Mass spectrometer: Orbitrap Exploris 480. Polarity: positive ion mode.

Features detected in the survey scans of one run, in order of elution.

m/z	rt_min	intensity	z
1085.901	2.55	1.6e4	-
1085.079	2.55	1.3e4	-
1082.345	2.57	3.6e4	-
1092.903	2.57	2.9e4	-
1052.711	2.57	2.4e4	-
1053.925	2.57	2.3e4	-
1062.283	2.57	1.5e4	-
1067.944	2.57	1.4e4	-
1050.898	2.57	1.1e4	-
1091.245	2.57	8.5e3	-
1098.342	2.58	3.7e4	-
1099.837	2.58	2.1e4	-
1085.305	2.58	1.8e4	-
1082.963	2.58	1.7e4	-
1074.603	2.58	1.3e4	-
1097.022	2.58	1.2e4	-
1085.981	2.58	1.2e4	-
1090.754	2.59	3.3e4	-
1051.503	2.59	3.0e4	-
1063.305	2.59	1.8e4	-
1088.669	2.59	1.2e4	-
1071.847	2.60	3.5e4	-
1091.344	2.60	3.2e4	-
1093.910	2.60	3.2e4	-
1057.880	2.60	3.0e4	-
1072.465	2.60	9.9e3	-
1088.352	2.61	2.2e4	-
1099.259	2.61	1.3e4	-
1062.625	2.61	1.3e4	-
1052.854	2.63	2.8e4	-
1075.034	2.63	2.1e4	-
1066.940	2.63	1.9e4	-
1079.744	2.63	1.9e4	-
1073.016	2.63	1.6e4	-
1063.396	2.63	1.4e4	-
1055.367	2.63	1.3e4	-
1087.916	2.63	1.2e4	-
1075.520	2.64	1.9e4	-
1087.300	2.64	1.8e4	-
1083.546	2.64	1.7e4	-
1055.038	2.64	1.4e4	-
1061.281	2.64	1.2e4	-
1077.046	2.64	1.2e4	-
1098.025	2.64	1.0e4	-
1073.493	2.64	1.0e4	-
1091.234	2.64	8.2e3	-
1068.730	2.65	3.3e4	-
1068.956	2.65	1.7e4	-
1086.394	2.65	1.4e4	2
1050.089	2.65	1.2e4	-
1051.522	2.66	3.1e4	-
1068.346	2.66	2.9e4	1
1080.950	2.66	2.3e4	-
1085.620	2.66	1.9e4	-
1065.878	2.66	1.7e4	-
1089.515	2.66	1.6e4	-
1087.663	2.66	1.6e4	-
1099.035	2.66	1.6e4	-
1064.048	2.66	1.2e4	-
1064.922	2.66	1.1e4	3
1059.429	2.66	9.9e3	-
1058.736	2.67	3.3e4	-
1082.626	2.67	3.2e4	-
1095.568	2.67	2.8e4	-
1057.572	2.67	2.1e4	-
1078.056	2.67	1.8e4	-
1078.132	2.67	1.4e4	-
1069.790	2.69	3.4e4	-
1052.325	2.69	2.2e4	-
1086.997	2.69	1.7e4	-
1052.922	2.69	1.2e4	-
1122.003	2.73	1.7e4	-
1123.025	2.75	1.5e4	-
1121.935	2.76	1.6e4	1
1110.991	2.78	2.9e4	-
1138.011	2.78	2.2e4	-
1134.973	2.78	1.6e4	-
1102.492	2.80	1.6e4	-
1121.015	2.80	1.6e4	-
1119.736	2.82	3.7e4	-
1149.629	2.82	1.5e4	-
1130.647	2.82	1.4e4	-
1107.650	2.82	1.3e4	-
1134.090	2.82	1.3e4	-
1147.011	2.83	1.7e4	-
1146.805	2.85	3.7e4	-
1104.066	2.85	2.0e4	-
1120.061	2.85	1.4e4	-
1159.666	2.92	2.3e4	-
1172.571	2.94	3.3e4	-
